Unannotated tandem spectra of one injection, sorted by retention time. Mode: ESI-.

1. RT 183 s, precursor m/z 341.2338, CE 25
S (over 25%): [297.2422,222.8400,115.9192,158.9744,100.9319]
M (5 to 25%): [77.8922,75.0066,305.2392]

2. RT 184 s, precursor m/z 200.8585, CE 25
S (over 25%): [200.8589]
M (5 to 25%): [99.9240,139.1120,75.0067,183.1030]
W (up to 5%): [99.9296,134.9868]

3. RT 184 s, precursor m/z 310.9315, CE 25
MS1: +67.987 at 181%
S (over 25%): [174.9553]
M (5 to 25%): [197.9934,96.8803]

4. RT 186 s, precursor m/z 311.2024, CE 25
S (over 25%): [174.9554]
M (5 to 25%): [103.0215,112.1134,205.8485]

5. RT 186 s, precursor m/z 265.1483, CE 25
S (over 25%): [265.1479]
M (5 to 25%): [97.4774,145.2947,207.7130]

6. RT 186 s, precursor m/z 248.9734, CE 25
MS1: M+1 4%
S (over 25%): [248.9731]
W (up to 5%): [112.9842]

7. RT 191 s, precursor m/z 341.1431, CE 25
S (over 25%): [341.1433,222.8405,297.2430,158.9748,115.9193,116.9272]
M (5 to 25%): [75.0068,100.9319,99.9242,276.7453,330.6890]

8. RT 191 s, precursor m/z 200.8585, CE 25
S (over 25%): [200.8591]
M (5 to 25%): [99.9240,139.1120,97.0278,183.1028]
W (up to 5%): [145.8424,157.0859,85.9232,179.8387]

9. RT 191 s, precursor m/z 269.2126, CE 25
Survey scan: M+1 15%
S (over 25%): [269.2121]
M (5 to 25%): [227.8743,223.7981,117.8470]

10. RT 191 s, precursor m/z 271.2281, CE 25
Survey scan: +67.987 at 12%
S (over 25%): [271.2266]
M (5 to 25%): [253.1813]

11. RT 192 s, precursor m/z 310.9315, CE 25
S (over 25%): [174.9552]
M (5 to 25%): [149.0966,91.0577,125.1023]

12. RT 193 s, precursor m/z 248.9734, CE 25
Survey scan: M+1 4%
S (over 25%): [248.9732]
W (up to 5%): [112.9843]

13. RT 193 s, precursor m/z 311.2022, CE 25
S (over 25%): [174.9553]
M (5 to 25%): [205.1396,228.2606,108.9957,303.8661]

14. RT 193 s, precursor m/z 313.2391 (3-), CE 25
S (over 25%): [313.2387,75.0067,244.8977,97.4780,357.0997,534.3607,105.6867,269.2149]
M (5 to 25%): [97.1039,262.2466,197.4993,545.7361,248.9733,255.9277]

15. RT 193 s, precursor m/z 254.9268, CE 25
S (over 25%): [186.9394]
M (5 to 25%): [241.1812,86.1124]

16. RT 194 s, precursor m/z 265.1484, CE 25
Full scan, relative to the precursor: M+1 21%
S (over 25%): [265.1485,219.8440,97.4782]
M (5 to 25%): [110.5393,76.3228]

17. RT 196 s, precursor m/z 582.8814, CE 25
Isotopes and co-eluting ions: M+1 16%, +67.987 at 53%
S (over 25%): [174.9554,242.9432,150.0250,192.1931,324.0988,290.1660]

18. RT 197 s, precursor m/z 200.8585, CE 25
S (over 25%): [200.8589]
M (5 to 25%): [139.1118,99.9240,183.1024,115.9195,97.0278,157.0868]

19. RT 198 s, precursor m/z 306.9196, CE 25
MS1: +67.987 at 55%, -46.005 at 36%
S (over 25%): [102.9555]
M (5 to 25%): [97.4801,150.4249,79.7334,115.6397]

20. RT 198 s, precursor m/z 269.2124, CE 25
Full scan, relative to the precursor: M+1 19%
S (over 25%): [269.2123]
M (5 to 25%): [250.1087,225.2208,88.1240]

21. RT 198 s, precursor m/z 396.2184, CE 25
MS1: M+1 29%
S (over 25%): [396.2178]
M (5 to 25%): [191.9456,251.2073,273.1196]

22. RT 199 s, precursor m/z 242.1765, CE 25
S (over 25%): [242.1758,174.9545,146.9599,97.4771]
M (5 to 25%): [154.6680,95.1654,90.7937,143.5683,97.6613,85.6059]

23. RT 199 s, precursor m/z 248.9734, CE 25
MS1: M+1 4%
S (over 25%): [248.9732]
W (up to 5%): [112.9843]

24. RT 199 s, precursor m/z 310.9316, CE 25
S (over 25%): [174.9555]
M (5 to 25%): [146.9601,173.9880]

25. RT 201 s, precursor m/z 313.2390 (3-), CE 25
S (over 25%): [313.2375,75.0066,576.8081,576.7246,97.4788,688.5681,248.9731]

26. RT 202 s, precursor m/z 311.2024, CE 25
S (over 25%): [174.9555,311.1979]
M (5 to 25%): [146.9608,149.0956,193.0962]

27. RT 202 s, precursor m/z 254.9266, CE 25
S (over 25%): [186.9405]
M (5 to 25%): [78.9568]

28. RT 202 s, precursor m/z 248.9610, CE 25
S (over 25%): [112.9845]

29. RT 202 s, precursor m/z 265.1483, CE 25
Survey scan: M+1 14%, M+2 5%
S (over 25%): [265.1476]
M (5 to 25%): [219.8451,112.9836,187.7849,83.0821]

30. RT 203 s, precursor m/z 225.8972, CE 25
S (over 25%): [141.9119,97.4810,123.9011,182.4591,123.7500,87.7411,112.4449]

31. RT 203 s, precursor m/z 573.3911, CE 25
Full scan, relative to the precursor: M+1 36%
S (over 25%): [396.0154,533.5146,486.4454,121.9850,138.9356]

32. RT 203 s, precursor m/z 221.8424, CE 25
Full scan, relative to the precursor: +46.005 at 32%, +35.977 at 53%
S (over 25%): [221.8421]
M (5 to 25%): [162.8378,97.4794,137.2650,105.2154,103.4007]

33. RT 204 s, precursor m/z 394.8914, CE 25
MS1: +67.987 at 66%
S (over 25%): [190.9281,97.4790,146.9379,147.3108]
M (5 to 25%): [280.2343,136.3748]

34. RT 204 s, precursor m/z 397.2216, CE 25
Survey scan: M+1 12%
S (over 25%): [397.2219]
M (5 to 25%): [146.9226,192.9284,163.8780,223.1787]
W (up to 5%): [218.8119]

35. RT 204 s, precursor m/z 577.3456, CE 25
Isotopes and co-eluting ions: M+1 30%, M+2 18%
S (over 25%): [97.4806,304.9138,97.4754,155.2636,138.1947,290.6072,97.4132,105.2521,179.2702,129.2013,186.6967,164.9067,147.6110]

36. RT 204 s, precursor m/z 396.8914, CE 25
S (over 25%): [146.9223,192.9286,90.9313,360.3973,239.8297,79.0821,225.9915,232.1029,224.8781]

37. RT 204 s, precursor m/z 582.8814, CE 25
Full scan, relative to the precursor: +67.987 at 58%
S (over 25%): [97.4794,193.7931,250.6858,530.2594,236.0050,82.6622]

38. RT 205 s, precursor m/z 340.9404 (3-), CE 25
S (over 25%): [222.8405,297.2435,115.9193,158.9743]
M (5 to 25%): [75.0069,694.5824,525.8187,97.4804,136.0080,300.0747]

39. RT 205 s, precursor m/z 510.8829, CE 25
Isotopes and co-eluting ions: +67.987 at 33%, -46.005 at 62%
S (over 25%): [102.9550,97.4782,241.0511,124.5715,140.4025,91.1429,169.6565,109.3912,89.6853,184.4214]

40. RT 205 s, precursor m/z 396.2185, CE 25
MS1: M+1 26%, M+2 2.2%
S (over 25%): [396.2182]
W (up to 5%): [97.4776,95.5446,205.5710,132.0888]

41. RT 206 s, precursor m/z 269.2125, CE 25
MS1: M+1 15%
S (over 25%): [269.2124]
M (5 to 25%): [121.1088,245.9068,85.9572]

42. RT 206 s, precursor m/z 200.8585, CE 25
S (over 25%): [200.8590,139.1118]
M (5 to 25%): [99.9240,183.1026,115.9194,75.0069,107.9567,157.1236,137.8393]

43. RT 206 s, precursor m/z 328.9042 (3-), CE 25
S (over 25%): [192.9283,146.9223,97.4790,90.9316,127.6252,211.0581,518.6982,240.1543,264.7879,114.1423,130.1183]
M (5 to 25%): [336.5679,131.4064]

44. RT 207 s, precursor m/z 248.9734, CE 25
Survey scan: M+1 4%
S (over 25%): [248.9731]
W (up to 5%): [112.9844]

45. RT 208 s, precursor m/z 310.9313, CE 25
S (over 25%): [174.9553]
M (5 to 25%): [97.4763,75.5984,119.2878,180.3242,80.8017]

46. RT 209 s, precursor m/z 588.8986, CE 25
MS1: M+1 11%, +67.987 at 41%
S (over 25%): [112.9840,248.9606,174.0663,345.2102,190.0651,151.1693,435.0945]

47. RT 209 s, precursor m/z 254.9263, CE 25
S (over 25%): [186.9398]
M (5 to 25%): [112.9841,238.2707]

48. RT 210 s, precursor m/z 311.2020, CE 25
S (over 25%): [174.9554]
M (5 to 25%): [261.9961,289.1520,149.0975,151.1946]

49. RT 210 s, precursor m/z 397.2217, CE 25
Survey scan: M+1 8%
S (over 25%): [397.2215]
M (5 to 25%): [192.9285,146.9224]
W (up to 5%): [281.0798,393.4843,172.1915,248.0562]

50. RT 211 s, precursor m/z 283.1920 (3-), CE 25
S (over 25%): [283.1914,576.7650,648.6763,106.0367,97.4773,92.4827,106.0700]
M (5 to 25%): [213.6671,205.2566]

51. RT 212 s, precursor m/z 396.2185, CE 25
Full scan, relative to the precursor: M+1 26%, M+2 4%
S (over 25%): [396.2179]
W (up to 5%): [191.9464,342.2051,161.9034,80.0926]

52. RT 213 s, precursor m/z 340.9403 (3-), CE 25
S (over 25%): [222.8404,158.9750,297.2445,996.5511,385.8974,174.5487,214.0682,475.5098,654.0934,604.8978,140.7591,110.0012,688.9327,97.1123,322.3961,418.3950,359.7152,83.5081]

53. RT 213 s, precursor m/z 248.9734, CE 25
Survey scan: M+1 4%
S (over 25%): [248.9731]
W (up to 5%): [112.9842]

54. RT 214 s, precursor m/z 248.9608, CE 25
S (over 25%): [112.9843]

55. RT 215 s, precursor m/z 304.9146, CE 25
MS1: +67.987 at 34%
S (over 25%): [174.9557,97.4761]
M (5 to 25%): [146.9611,277.4063,138.2112]

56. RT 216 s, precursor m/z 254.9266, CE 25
S (over 25%): [186.9399]
M (5 to 25%): [95.9419,217.0449]

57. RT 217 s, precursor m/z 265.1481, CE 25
S (over 25%): [265.1480]
M (5 to 25%): [219.8442,205.2073,195.8006]

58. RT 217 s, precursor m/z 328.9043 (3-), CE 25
S (over 25%): [146.9227,576.7784,192.9290,139.7862,114.4520,97.4758,87.2466,77.6069,97.4812]
M (5 to 25%): [260.9164,90.9317,302.5696]

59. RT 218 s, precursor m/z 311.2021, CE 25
S (over 25%): [174.9552,311.1982]
M (5 to 25%): [97.4807,102.4578,125.4375]

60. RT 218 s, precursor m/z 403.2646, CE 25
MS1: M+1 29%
S (over 25%): [403.2630]
M (5 to 25%): [97.4786,213.5934,139.1373,224.6863,213.1965,110.8034,109.6040]

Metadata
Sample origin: Homo sapiens
Acquired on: Thermo Q Exactive Orbitrap
Run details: blank or medium control
Strain: RCC4
Extract: methanol-chloroform lipid extraction
Material: renal cancer cells
Genotype: control shRNA (shNC)
Medium: DMEM with 10% fetal bovine serum
Method: negative ion mode
Dataset: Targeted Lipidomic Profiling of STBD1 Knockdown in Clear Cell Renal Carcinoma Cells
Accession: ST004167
